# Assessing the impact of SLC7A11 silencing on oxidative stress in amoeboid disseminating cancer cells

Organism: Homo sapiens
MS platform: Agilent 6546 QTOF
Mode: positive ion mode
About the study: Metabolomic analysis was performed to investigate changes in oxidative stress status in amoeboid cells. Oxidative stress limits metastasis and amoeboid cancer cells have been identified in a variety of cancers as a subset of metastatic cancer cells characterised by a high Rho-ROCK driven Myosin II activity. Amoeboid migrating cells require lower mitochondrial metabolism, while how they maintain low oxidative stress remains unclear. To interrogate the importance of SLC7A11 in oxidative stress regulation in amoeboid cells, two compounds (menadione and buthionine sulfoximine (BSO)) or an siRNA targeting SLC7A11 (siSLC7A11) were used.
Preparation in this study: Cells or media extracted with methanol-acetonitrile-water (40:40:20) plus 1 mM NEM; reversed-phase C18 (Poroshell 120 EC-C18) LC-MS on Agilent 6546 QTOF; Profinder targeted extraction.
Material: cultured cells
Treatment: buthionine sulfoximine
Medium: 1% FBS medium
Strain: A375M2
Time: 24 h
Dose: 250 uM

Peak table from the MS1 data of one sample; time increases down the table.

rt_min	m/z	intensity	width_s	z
7.78	218.047	1.3e4	5	-
7.78	291.100	1.1e4	10	-
7.78	269.148	1.1e4	4	-
7.78	259.128	9.0e3	5	-
7.78	240.084	8.1e3	4	-
7.78	186.057	6.6e3	8	-
7.78	197.989	5.6e3	4	-
7.80	508.997	2.0e4	7	1
7.80	759.117	1.4e4	5	1
7.80	182.044	1.3e4	6	-
7.80	414.269	9.0e3	5	-
7.80	343.091	7.5e3	5	-
7.80	157.068	7.3e3	6	-
7.80	339.052	6.2e3	6	-
7.80	333.036	5.9e3	7	-
7.80	648.993	5.5e3	6	-
7.80	328.269	5.2e3	7	-
7.82	662.980	2.3e4	7	-
7.82	282.216	1.9e4	5	-
7.82	583.153	1.9e4	5	1
7.82	277.138	1.6e4	4	-
7.82	243.133	1.6e4	5	-
7.82	471.041	1.5e4	6	-
7.82	473.029	1.4e4	6	1
7.82	524.964	1.4e4	6	-
7.82	493.032	1.3e4	6	-
7.82	210.104	1.1e4	7	-
7.82	589.169	1.0e4	4	-
7.82	684.960	9.5e3	7	-
7.82	204.085	9.3e3	6	-
7.82	225.122	8.3e3	5	-
7.82	567.180	8.0e3	4	-
7.82	700.926	7.3e3	8	-
7.82	668.995	6.9e3	6	-
7.82	530.980	6.8e3	8	-
7.82	293.043	6.7e3	8	-
7.83	428.285	2.7e4	16	-
7.83	252.170	1.0e4	6	-
7.83	266.185	8.1e3	4	-
7.83	515.014	7.7e3	16	-
7.83	392.301	6.4e3	5	-
7.83	706.942	6.1e3	16	-
7.83	429.207	5.6e3	4	-
7.83	219.007	5.5e3	8	-
7.85	328.099	1.1e4	8	-
7.85	237.083	5.4e3	7	-
7.85	216.195	5.3e3	4	-
7.85	402.148	5.1e3	5	-
7.85	876.889	5.0e3	8	-
7.87	227.138	2.8e4	5	1
7.87	270.180	1.0e4	4	-
7.87	168.065	6.3e3	5	-
7.88	146.972	1.1e4	11	-
7.88	104.950	7.3e3	5	-
7.90	105.953	2.0e4	6	-
7.90	102.054	1.2e4	7	-
7.90	154.085	5.7e3	7	-
7.90	148.970	5.1e3	6	-
7.92	208.099	2.9e4	5	-
7.92	458.180	1.8e4	6	1
7.92	334.146	1.3e4	5	-
7.92	153.995	1.1e4	6	-
7.92	191.072	1.1e4	6	-
7.92	185.091	8.2e3	13	-
7.92	230.081	8.1e3	6	-
7.92	433.007	5.5e3	7	-
7.92	346.123	5.2e3	5	-
7.93	448.984	2.3e4	6	1
7.93	319.026	1.5e4	7	-
7.93	470.965	9.0e3	7	-
7.93	271.212	8.9e3	8	-
7.93	624.947	8.4e3	7	-
7.93	172.006	6.9e3	6	-
7.93	252.133	5.6e3	6	-
7.95	376.892	1.7e4	89	-
7.95	418.241	1.1e4	7	-
7.95	414.839	9.2e3	74	-
7.95	303.048	7.0e3	7	-
7.95	231.083	5.2e3	9	-
7.97	140.950	1.3e4	17	-
7.97	239.966	1.1e4	82	-
7.97	186.111	9.8e3	5	-
7.97	304.886	6.5e3	20	-
7.98	214.927	1.4e4	16	-
7.98	202.106	1.2e4	5	-
7.98	521.332	7.4e3	4	-
7.98	123.116	7.2e3	5	-
8.00	428.827	2.2e4	73	-
8.00	218.054	2.2e4	7	-
8.00	345.237	1.4e4	5	-
8.00	102.091	1.2e4	5	-
8.00	278.905	9.8e3	72	-
8.00	456.825	9.0e3	27	-
8.00	429.288	7.7e3	16	-
8.00	429.231	7.6e3	5	-
8.00	230.889	7.0e3	83	-
8.02	147.091	7.4e3	4	-
8.03	295.125	3.0e4	5	-
8.03	273.143	2.4e4	5	-
8.03	186.075	1.7e4	5	-
8.03	112.111	1.2e4	7	-
8.03	218.910	6.6e3	68	-
8.03	266.112	6.6e3	7	-
8.03	228.923	6.0e3	75	-
8.05	142.085	3.2e4	6	1
8.05	285.081	2.8e4	6	1
8.05	455.027	2.3e4	6	1
8.05	167.081	2.3e4	6	-
8.05	169.133	2.0e4	6	1
8.05	289.686	1.2e4	7	2
8.05	503.209	1.1e4	5	-
8.05	279.065	1.0e4	6	-
8.05	610.390	1.0e4	7	1
8.05	325.069	9.5e3	6	-
8.05	245.185	9.1e3	5	-
8.05	242.132	8.4e3	6	-
8.05	630.990	8.0e3	6	-
8.05	372.870	7.6e3	59	-
8.05	441.039	7.3e3	6	-
8.05	674.952	6.7e3	5	-
8.05	439.050	5.9e3	5	-
8.07	196.124	1.9e4	7	-
8.07	477.008	1.3e4	6	1
8.07	153.101	9.3e3	6	-
8.07	321.227	8.2e3	5	-
8.07	652.969	7.7e3	5	-
8.07	309.092	5.7e3	5	-
8.07	492.975	5.3e3	5	-
8.07	498.992	5.1e3	6	-
8.07	279.073	5.1e3	7	-
8.08	187.143	2.0e4	5	1
8.08	453.280	5.6e3	4	-
8.08	465.163	5.3e3	5	-
8.10	441.330	1.3e4	4	1
8.10	471.204	7.6e3	4	-
8.10	116.070	5.7e3	8	-
8.10	176.091	5.5e3	4	-
8.12	235.074	1.5e4	5	-
8.12	165.030	1.2e4	6	-
8.12	331.164	1.2e4	4	-
8.12	449.222	9.3e3	5	-
8.12	417.943	8.4e3	5	-
8.12	104.049	8.2e3	5	-
8.12	148.075	8.2e3	5	-
8.12	555.959	8.0e3	5	-
8.12	234.060	7.3e3	5	-
8.12	632.786	6.8e3	21	-
8.12	250.037	6.3e3	5	-
8.13	210.049	2.4e4	6	-
8.13	401.977	1.9e4	5	-
8.13	204.032	1.6e4	4	-
8.13	364.018	1.1e4	5	-
8.13	369.111	1.1e4	4	-
8.13	588.823	9.5e3	41	-
8.13	423.959	8.7e3	5	-
8.13	117.057	8.5e3	5	-
8.13	366.007	8.2e3	5	-
8.13	101.038	8.1e3	5	-
8.13	577.939	7.8e3	5	-
8.13	106.064	6.8e3	5	-
8.13	386.000	6.2e3	5	-
8.13	567.054	5.5e3	4	-
8.15	227.138	1.7e4	5	-
8.15	168.065	5.6e3	9	-
8.15	154.085	5.1e3	5	-
8.17	346.221	2.5e4	5	1
8.17	231.082	2.2e4	5	-
8.17	328.269	1.4e4	5	-
8.17	129.138	1.3e4	4	-
8.17	182.105	9.9e3	4	-
8.17	277.124	9.1e3	9	-
8.17	174.148	9.0e3	5	-
8.17	228.120	5.5e3	5	-
8.18	353.216	7.3e3	4	-
8.18	675.936	5.2e3	5	-
8.20	483.190	3.2e4	4	-
8.20	456.008	2.6e4	5	-
8.20	128.001	2.2e4	5	-
8.20	124.075	2.2e4	6	1
8.20	653.136	1.7e4	5	-
8.20	609.990	1.6e4	6	-
8.20	440.042	1.5e4	5	-
8.20	418.050	1.5e4	5	1
8.20	224.088	1.3e4	6	-
8.20	471.974	1.3e4	6	-
8.20	420.039	1.2e4	5	-
8.20	675.117	1.1e4	4	-
8.20	116.034	9.6e3	5	-
8.20	261.089	9.5e3	6	-
8.20	477.990	9.2e3	5	-
8.20	462.024	8.7e3	5	-
8.20	320.120	8.1e3	4	-
8.20	768.534	8.0e3	7	1
8.20	499.157	7.5e3	4	-
8.20	160.096	7.4e3	6	-
8.20	647.937	7.3e3	6	-
8.20	112.037	6.8e3	4	-
8.20	616.003	6.8e3	5	-
8.20	442.021	6.7e3	5	-
8.20	200.059	6.0e3	4	-
8.20	153.051	5.8e3	4	-
8.20	150.022	5.8e3	7	-
8.20	867.045	5.4e3	4	-
8.20	341.911	5.1e3	5	-
8.20	829.912	5.0e3	5	-
8.20	156.101	5.0e3	6	-
8.22	204.039	1.6e4	11	-
8.22	631.970	1.3e4	5	-
8.22	653.952	8.7e3	5	-
8.22	418.062	8.1e3	5	-
8.22	136.075	7.4e3	5	-
8.22	354.273	7.0e3	5	-
8.22	110.975	5.9e3	5	-
8.22	153.980	5.2e3	4	-
8.23	211.143	1.7e4	6	1
8.23	521.333	1.6e4	4	-
8.23	360.138	8.5e3	6	-
8.23	301.124	5.8e3	8	-
8.23	326.051	5.2e3	5	-
8.25	180.929	1.8e4	73	-
8.25	343.986	9.3e3	6	-
8.25	247.114	7.4e3	5	-
8.25	357.975	5.4e3	5	-
8.28	125.036	1.4e4	7	-
8.28	449.223	1.0e4	5	-
8.28	378.171	1.0e4	5	-
8.28	230.081	7.8e3	5	-
8.30	102.091	3.3e4	9	-
8.30	305.098	3.0e4	5	-
8.30	468.279	2.1e4	5	1
8.30	128.070	1.2e4	12	-
8.30	155.081	1.0e4	5	-
8.30	383.191	7.7e3	4	-
8.30	691.009	6.9e3	13	-
8.30	160.042	6.1e3	10	-
8.30	471.204	6.0e3	4	-
8.30	851.006	5.5e3	6	-
8.30	343.000	5.0e3	15	-
8.32	169.096	3.3e4	5	1
8.32	254.185	3.0e4	5	-
8.32	266.185	1.6e4	5	-
8.32	669.028	1.5e4	6	1
8.32	183.112	1.2e4	5	-
8.32	844.990	1.1e4	12	-
8.32	123.116	1.1e4	11	-
8.32	268.200	9.8e3	4	-
8.32	865.266	8.9e3	4	-
8.32	297.227	7.2e3	5	-
8.32	203.064	6.6e3	4	-
8.32	478.104	5.2e3	6	-
8.33	633.068	5.5e3	11	-
8.35	277.117	3.2e4	6	1
8.35	259.106	2.3e4	6	1
8.35	360.200	2.0e4	5	1
8.35	768.534	9.0e3	9	1
8.35	327.154	7.1e3	4	-
8.37	441.330	2.6e4	5	1
8.37	269.067	8.6e3	8	-
8.37	248.065	8.5e3	5	-
8.37	174.021	6.9e3	7	-
8.37	132.011	6.8e3	6	-
8.37	291.037	6.0e3	4	-
8.37	236.909	5.0e3	12	-
8.38	100.075	1.9e4	15	-
8.38	247.074	1.7e4	7	-
8.38	595.189	1.6e4	12	1
8.38	184.005	8.1e3	7	-
8.40	325.222	8.7e3	4	-
8.40	213.535	8.6e3	6	-
8.40	860.956	6.7e3	11	-
8.40	312.099	5.7e3	6	-
8.40	493.066	5.1e3	13	-
8.42	471.086	3.2e4	6	1
8.42	212.037	2.7e4	6	1
8.42	477.100	2.0e4	12	-
8.42	653.062	1.7e4	12	-
8.42	370.105	1.7e4	6	1
8.42	865.265	1.6e4	4	-
8.42	823.010	1.5e4	6	-
8.42	267.078	1.5e4	6	-
8.42	631.074	1.4e4	6	-
8.42	113.005	1.4e4	6	-
8.42	416.111	1.2e4	6	-
8.42	376.116	1.2e4	11	-
8.42	369.211	1.2e4	5	-
8.42	202.072	1.2e4	6	-
8.42	330.110	1.1e4	6	-
8.42	374.118	1.1e4	6	-
8.42	339.201	1.1e4	5	-
8.42	201.078	8.9e3	7	-
8.42	675.044	8.7e3	13	-
8.42	633.060	8.6e3	6	-
8.42	294.105	7.6e3	6	-
8.42	866.969	7.6e3	11	-
8.42	829.021	7.5e3	7	-
8.42	415.126	7.5e3	7	-
8.42	499.082	7.4e3	12	-
8.42	684.994	7.3e3	7	1
8.42	887.246	6.4e3	5	-
8.42	398.098	5.5e3	5	-
8.42	202.052	5.5e3	10	-
8.42	435.181	5.3e3	11	-
8.42	186.057	5.2e3	6	-
8.42	200.937	5.1e3	73	-
8.43	521.306	2.2e4	4	1
8.43	362.757	1.2e4	8	2
8.43	807.041	7.4e3	6	-
8.43	197.988	6.4e3	6	-
8.45	198.073	1.1e4	5	-
8.45	302.891	1.1e4	73	-
8.45	353.217	7.4e3	4	-
8.45	121.050	6.1e3	38	-
8.48	224.094	3.0e4	5	-
8.48	246.934	2.6e4	75	-
8.48	144.065	1.3e4	10	-
8.48	246.076	5.7e3	6	-
8.50	239.147	2.1e4	5	1
8.50	174.075	2.0e4	6	-
8.50	262.145	1.7e4	5	-
8.50	126.127	6.0e3	39	-
8.50	133.085	5.7e3	4	-
8.50	175.085	5.3e3	4	-
8.52	321.150	1.3e4	9	1
8.52	397.304	8.2e3	5	1
8.52	768.533	6.9e3	6	-
8.52	396.884	6.2e3	29	-
8.52	148.970	5.3e3	20	-
8.53	102.925	2.9e4	72	-
8.53	218.939	2.5e4	75	-
8.53	298.869	1.4e4	28	-
8.53	648.754	5.3e3	30	-
8.53	104.950	5.1e3	24	-
8.55	374.903	1.6e4	33	-
8.55	235.118	1.3e4	9	-
8.55	119.035	1.2e4	5	-
8.55	196.916	1.1e4	35	-
8.55	146.972	9.0e3	14	-
8.55	327.153	8.9e3	5	-
8.55	360.018	7.3e3	7	-
8.55	727.661	5.8e3	5	-
8.57	258.881	9.0e3	28	-
8.57	453.281	7.9e3	4	-
8.57	727.803	6.9e3	6	-
8.57	209.127	6.3e3	12	-
8.57	100.111	5.7e3	8	-
8.57	848.603	5.5e3	5	3
8.57	320.851	5.0e3	30	-
8.58	198.940	2.2e4	73	-
8.58	275.159	1.5e4	5	-
8.58	229.153	1.3e4	6	-
8.58	827.923	1.2e4	7	3
8.58	286.175	8.8e3	4	-
8.58	410.817	5.1e3	72	-
8.60	362.757	3.3e4	5	2
8.60	295.092	1.4e4	5	-
8.60	297.141	1.3e4	5	-
8.60	828.084	1.1e4	8	3
8.60	629.398	9.9e3	6	-
8.60	709.933	9.7e3	8	-
8.60	181.096	8.9e3	35	-
8.60	710.219	8.4e3	6	-
8.60	710.363	8.2e3	5	-
8.60	724.507	6.0e3	5	1
8.60	102.942	5.8e3	71	-
8.60	993.306	5.4e3	6	-
8.62	578.363	1.0e4	6	-
8.62	827.918	9.5e3	7	3
8.62	710.076	9.3e3	7	-
8.62	709.788	8.1e3	7	-
8.62	397.217	7.6e3	5	-
8.62	993.702	6.1e3	5	-
8.62	993.503	6.0e3	6	-
8.63	116.941	2.5e4	46	-
8.63	302.195	2.1e4	5	1
8.63	469.006	1.3e4	26	1
8.63	117.931	9.7e3	40	-
8.63	422.198	9.0e3	5	-
8.63	306.190	8.1e3	4	-
8.63	136.930	8.0e3	44	-
8.63	304.886	7.9e3	29	-
8.63	207.923	5.1e3	18	-
8.65	345.150	1.4e4	7	1
8.65	335.243	1.2e4	5	-
8.65	109.943	9.8e3	46	-
8.65	438.269	9.1e3	5	-
8.65	565.313	7.9e3	5	-
8.65	552.854	5.3e3	73	-
8.67	434.779	2.1e4	6	-
8.67	351.242	1.1e4	16	3
8.68	255.096	3.4e4	32	-
8.68	144.101	1.9e4	4	-
8.68	277.090	7.2e3	8	-
8.68	198.962	6.0e3	43	-
8.70	526.359	2.6e4	15	2
8.70	200.928	1.2e4	82	-
8.70	727.796	1.0e4	7	-
8.70	156.065	9.4e3	26	-
8.72	209.091	3.3e4	25	1
8.72	293.043	1.2e4	22	-
8.72	406.783	7.4e3	7	2
